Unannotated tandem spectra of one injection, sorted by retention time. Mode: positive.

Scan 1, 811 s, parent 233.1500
111.149:6 123.113:6 129.037:6 135.044:11 149.089:17 163.158:13 173.051:7 175.098:11 177.189:28 187.084:6 189.140:8 191.152:7 205.164:18 215.117:100

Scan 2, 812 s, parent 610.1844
149.045:15 167.055:6 221.084:23 225.043:3 239.095:19 281.051:11 285.010:28 299.062:22 344.977:5 355.070:100 400.985:9 415.036:11 418.996:9 489.057:2

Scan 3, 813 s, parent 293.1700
127.130:11 149.124:16 151.017:10 173.190:9 191.193:7 201.176:6 215.194:7 217.154:6 219.163:18 237.182:72 247.204:18 249.224:8 265.251:13 275.304:100

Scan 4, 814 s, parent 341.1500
105.039:18 117.100:8 167.093:6 209.135:6 219.125:61 221.150:76 245.169:17 247.159:40 263.196:11 281.254:7 283.164:8 285.196:6 295.215:8 323.214:100

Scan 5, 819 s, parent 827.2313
207.955:35 223.968:29 609.488:26 621.662:30 641.723:41 642.577:57 739.724:53 740.722:33 751.440:26 753.550:49 781.791:23 783.566:46 809.402:73 810.472:100

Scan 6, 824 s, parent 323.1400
105.047:17 167.067:15 205.112:11 217.193:4 219.125:34 231.089:6 245.106:100 265.232:4 267.055:4 287.301:7 291.171:7 295.125:76 304.166:4 305.206:80

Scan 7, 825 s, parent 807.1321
371.163:39 512.406:14 622.685:23 689.556:14 719.673:62 720.719:50 745.010:13 747.438:30 762.592:14 765.300:18 772.600:22 788.641:52 789.616:100 790.534:30

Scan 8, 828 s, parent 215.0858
99.085:7 141.109:12 145.108:7 155.144:52 157.175:21 158.045:10 159.167:18 168.179:8 169.195:19 171.154:11 187.176:22 196.253:14 197.140:100 200.054:14

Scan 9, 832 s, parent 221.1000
105.053:15 117.013:82 123.106:8 129.100:8 143.036:100 149.062:96 151.035:68 161.175:8 163.172:17 165.040:72 177.118:47 179.117:14 193.170:22 203.109:74

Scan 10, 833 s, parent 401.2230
233.099:7 257.258:9 264.231:9 265.195:8 275.182:23 279.193:18 281.231:7 289.299:20 341.015:7 345.198:20 355.202:13 365.312:26 369.284:7 383.286:100

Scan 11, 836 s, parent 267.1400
105.032:5 109.118:4 123.061:5 147.029:24 161.063:9 163.032:8 169.080:5 209.133:20 211.056:37 221.242:4 225.132:6 231.179:27 237.089:13 249.160:100

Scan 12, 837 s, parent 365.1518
243.123:11 245.157:18 291.260:9 305.233:14 307.280:27 309.259:7 319.312:9 323.280:8 329.297:12 333.103:25 337.365:9 346.334:9 347.298:100 348.304:7

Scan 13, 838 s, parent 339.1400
105.009:17 217.085:18 219.084:21 233.093:7 235.072:9 243.159:9 261.116:11 279.146:11 281.077:7 293.123:9 303.302:5 311.137:69 321.157:100 322.251:6

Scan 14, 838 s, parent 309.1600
105.132:8 117.112:4 149.172:5 151.036:9 205.138:37 217.191:5 231.151:100 251.249:4 253.241:6 263.247:4 273.306:18 277.233:8 281.281:4 291.236:60

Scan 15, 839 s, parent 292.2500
71.047:11 113.101:36 131.046:100 151.194:5 169.120:31 170.067:32 178.228:8 191.160:7 232.209:6 233.248:5 236.166:5 274.180:58 275.184:17 289.355:5

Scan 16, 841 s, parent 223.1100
95.037:8 105.021:100 107.068:4 123.075:3 125.103:2 129.053:15 139.139:5 145.085:20 147.180:1 167.194:7 177.176:7 187.166:2 205.140:38 207.056:5

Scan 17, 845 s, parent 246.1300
110.133:16 146.184:11 167.201:28 168.054:31 175.191:20 175.951:12 190.236:26 204.139:19 211.189:19 217.257:18 218.165:85 227.232:19 229.232:100 237.088:13

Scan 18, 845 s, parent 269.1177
109.099:14 123.066:15 127.085:15 137.154:11 149.070:8 151.086:10 163.098:6 191.217:10 209.195:7 211.208:6 223.238:10 225.163:6 233.230:48 251.193:100

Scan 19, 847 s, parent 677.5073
362.341:4 426.352:4 473.456:4 474.445:20 538.403:100 556.542:5 564.521:4 565.419:56 572.468:16 630.664:12 643.532:15 645.545:20 659.444:6 660.349:4

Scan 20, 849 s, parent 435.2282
98.984:100 105.034:10 123.080:6 123.117:5 149.060:7 208.953:6 210.950:13 236.847:3 323.108:4 363.384:3 373.339:5 376.260:17 377.280:4 379.168:4

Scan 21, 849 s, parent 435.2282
320.923:10 322.949:25 325.033:11 361.333:7 372.376:9 373.423:10 375.266:17 376.365:11 377.399:15 379.081:20 389.282:12 399.378:11 417.296:100 418.319:26

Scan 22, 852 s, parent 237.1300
105.009:16 117.039:3 143.082:3 153.145:2 159.196:3 177.181:3 179.134:5 181.095:6 191.164:5 193.065:5 195.006:27 209.139:6 218.230:5 219.154:100

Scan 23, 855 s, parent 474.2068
222.196:5 235.111:100 235.872:4 361.327:2 362.355:2 413.369:2 417.360:1 418.342:1 429.356:2 439.404:2 455.362:3 456.361:13 457.244:14 466.133:2

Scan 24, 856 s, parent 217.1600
121.151:19 133.059:25 135.144:31 147.155:40 155.091:23 158.192:20 159.131:19 161.166:69 173.183:33 175.180:69 176.033:44 189.183:63 199.153:100 215.197:15

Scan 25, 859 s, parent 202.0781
126.105:3 141.057:40 142.086:45 142.889:3 146.175:3 155.112:9 156.087:6 159.109:22 160.060:14 160.963:10 167.112:5 173.188:6 184.131:100 185.111:20

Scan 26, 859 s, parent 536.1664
149.045:44 167.056:16 221.085:8 223.064:9 225.043:3 239.095:7 281.052:48 299.062:100 326.965:3 341.018:7 344.977:20 359.029:14 415.037:44 503.110:3

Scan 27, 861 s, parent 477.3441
102.055:7 345.171:2 349.297:2 376.288:10 389.243:3 390.266:100 403.301:3 417.154:8 419.402:5 431.413:2 433.268:3 441.287:2 459.293:36 460.289:16

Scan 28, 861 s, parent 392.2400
202.077:2 207.114:2 223.125:1 282.227:1 289.177:5 290.183:14 300.742:1 306.182:10 307.185:35 308.197:100 309.169:3 364.250:2 374.244:56 379.715:1

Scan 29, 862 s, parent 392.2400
289.285:3 290.240:13 306.320:3 307.211:11 308.207:37 309.219:6 364.348:2 374.320:100 375.235:3

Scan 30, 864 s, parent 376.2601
292.244:78 293.186:33 302.293:14 316.135:5 317.141:4 318.273:4 320.229:6 330.340:4 331.287:6 341.264:9 358.275:100 359.193:41 367.135:5

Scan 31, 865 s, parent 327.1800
105.043:41 183.102:10 193.109:8 205.096:47 206.095:8 207.103:52 221.116:17 223.087:20 231.129:27 249.130:46 251.014:6 267.225:9 285.233:7 309.190:100

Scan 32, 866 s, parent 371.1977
235.134:5 241.197:4 249.169:8 251.284:5 253.160:10 259.215:10 311.242:4 315.169:100 325.199:8 335.279:5 339.205:4 352.660:4 353.274:55 355.239:7

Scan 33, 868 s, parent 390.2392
223.146:4 306.188:100 307.154:19 362.267:5 372.301:2 390.238:18

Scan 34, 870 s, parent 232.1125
133.065:1 135.080:1 147.081:2 161.096:2 162.100:1 175.112:5 176.115:2 189.128:3 190.131:1 203.143:1 204.145:1 216.094:3 217.097:1 232.112:100

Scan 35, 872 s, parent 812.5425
207.945:70 454.261:5 528.459:4 605.651:80 606.589:3 627.639:61 645.721:7 714.656:33 724.932:5 725.642:100 726.602:3 794.749:9 795.707:9 812.534:15

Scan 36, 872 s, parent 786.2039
120.966:1 149.023:13 184.073:31 191.034:3 193.050:100 194.052:1 207.998:4 209.045:2 237.075:3 385.092:4 578.139:1 578.521:1 769.176:33

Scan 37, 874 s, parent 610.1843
149.045:15 167.056:6 221.085:23 225.043:3 239.095:16 281.052:10 285.010:27 299.062:24 344.977:5 355.070:100 373.081:2 400.985:10 415.037:11 418.996:9

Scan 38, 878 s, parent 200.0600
71.094:1 116.136:2 139.142:13 140.147:24 144.084:1 158.091:100 171.144:1 177.063:2 181.130:2 182.111:9 183.195:3

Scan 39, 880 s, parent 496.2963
395.197:19 396.368:1 404.267:100 405.202:7 412.449:1 433.295:1 435.316:1 436.236:2 437.457:4 438.412:16 451.353:2 464.340:1 478.352:8 479.330:6

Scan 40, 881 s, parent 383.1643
105.034:52 142.039:7 143.047:4 147.081:5 230.097:5 232.113:5 249.115:8 250.122:5 262.123:4 321.152:5 322.159:12 323.164:4 350.154:8 383.163:100

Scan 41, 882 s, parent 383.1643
143.055:8 245.236:14 246.124:24 247.218:8 261.165:7 263.122:49 265.196:8 289.211:6 323.282:11 327.122:19 337.231:9 347.274:6 351.239:8 365.232:100

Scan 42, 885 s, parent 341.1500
105.024:24 167.099:7 205.061:10 219.088:50 221.087:39 237.078:87 245.083:11 247.090:16 263.085:13 281.189:15 295.140:17 299.214:7 305.142:6 323.208:100

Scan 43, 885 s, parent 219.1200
91.025:12 95.112:4 135.041:75 141.172:6 149.087:26 159.049:11 161.176:10 163.126:100 173.131:11 175.146:6 177.119:29 178.064:7 191.225:17 201.135:47

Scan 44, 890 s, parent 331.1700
117.069:16 132.989:10 206.155:6 207.128:8 209.080:13 210.083:28 211.086:52 253.131:9 275.229:6 285.255:8 295.208:58 303.250:6 313.163:100 314.190:7

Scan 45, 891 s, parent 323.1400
105.057:9 167.164:14 193.122:10 205.119:6 219.150:19 231.132:14 245.135:89 265.233:6 267.167:6 277.257:7 287.293:13 295.151:61 304.304:5 305.235:100

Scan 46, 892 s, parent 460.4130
140.103:9 221.053:7 321.287:28 347.276:7 348.297:100 349.249:4 397.186:3 400.206:2 403.207:3 404.191:12 415.359:3 425.361:3 442.323:14 443.264:9

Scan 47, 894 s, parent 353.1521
105.026:10 209.096:6 231.179:22 233.175:24 249.188:7 279.288:7 293.224:10 295.329:6 297.264:6 307.310:9 317.320:11 325.324:7 335.271:100 336.387:13

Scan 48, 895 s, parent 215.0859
97.131:26 127.103:9 137.175:9 141.109:21 143.156:12 149.062:6 155.088:58 157.808:8 159.147:31 162.057:6 169.183:34 179.080:18 183.064:10 197.117:100

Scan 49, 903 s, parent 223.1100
105.030:76 123.137:17 129.086:14 133.145:5 139.149:9 145.051:33 147.178:11 152.932:7 167.191:17 177.147:12 181.142:10 204.128:9 205.199:100 207.027:7

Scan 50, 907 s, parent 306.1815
183.215:6 184.206:18 222.173:56 223.152:100 234.186:8 247.261:7 250.243:8 270.286:8 274.147:7 278.344:9 287.278:8 288.243:60 289.223:21 292.131:8

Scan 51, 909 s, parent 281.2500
105.043:7 149.120:4 161.100:30 197.218:4 205.224:6 206.227:8 207.114:16 221.166:5 223.153:9 225.210:6 235.220:7 239.148:6 245.223:21 263.246:100

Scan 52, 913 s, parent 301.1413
149.131:16 187.129:22 201.179:13 217.128:19 223.206:19 231.244:14 241.198:17 243.219:18 245.093:46 255.260:21 259.186:14 273.242:31 283.227:100 284.264:13

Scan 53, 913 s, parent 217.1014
95.086:1 133.101:1 135.081:1 147.081:1 155.070:1 161.096:2 173.081:1 175.112:2 189.091:1 189.128:1 189.164:1 202.078:1 215.086:1 217.102:100

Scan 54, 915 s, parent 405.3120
155.098:5 169.149:24 170.120:100 171.009:3 209.097:3 327.239:3 345.218:3 348.266:3 349.232:3 369.382:3 373.266:3 386.698:3 387.318:34 388.255:6

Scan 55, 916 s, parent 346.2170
207.087:79 210.154:7 211.231:5 233.188:11 234.110:7 250.130:6 251.184:28 252.130:100 267.226:6 268.143:13 310.234:6 311.255:62 328.223:65 329.195:24

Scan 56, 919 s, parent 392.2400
170.119:2 223.118:2 224.111:3 225.132:1 289.188:7 290.217:10 306.219:29 307.225:100 308.195:76 309.153:12 363.311:5 364.270:4 373.256:2 374.296:53

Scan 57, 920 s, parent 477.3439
102.114:3 364.425:2 365.368:1 379.402:1 390.290:100 391.141:3 399.374:2 403.382:2 417.353:4 419.332:2 421.220:4 441.402:3 459.309:25 460.346:10

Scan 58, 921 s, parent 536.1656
149.045:54 167.056:21 221.085:10 223.064:8 225.043:7 239.095:7 281.051:45 299.062:100 326.965:6 341.018:6 344.977:31 359.029:14 415.037:17 417.856:3

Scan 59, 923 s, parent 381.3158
159.117:8 187.092:8 201.145:9 213.209:8 239.160:7 241.164:8 253.191:18 255.199:16 259.134:13 261.205:8 281.195:9 321.201:9 349.192:13 363.319:100

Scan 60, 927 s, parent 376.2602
209.233:1 256.075:1 293.165:5 302.245:2 316.170:1 320.167:2 334.361:1 340.209:1 341.247:2 348.235:1 357.379:1 358.231:14 359.194:6 376.265:100

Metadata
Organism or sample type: Homo sapiens
Mass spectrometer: LTQ Orbitrap Velos
Material: primary human airway epithelial cells
Extract: MPLEx chloroform/methanol, lipid phase
Method: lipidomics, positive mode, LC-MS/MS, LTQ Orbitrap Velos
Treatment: mock infection
Time: 36 h
Project: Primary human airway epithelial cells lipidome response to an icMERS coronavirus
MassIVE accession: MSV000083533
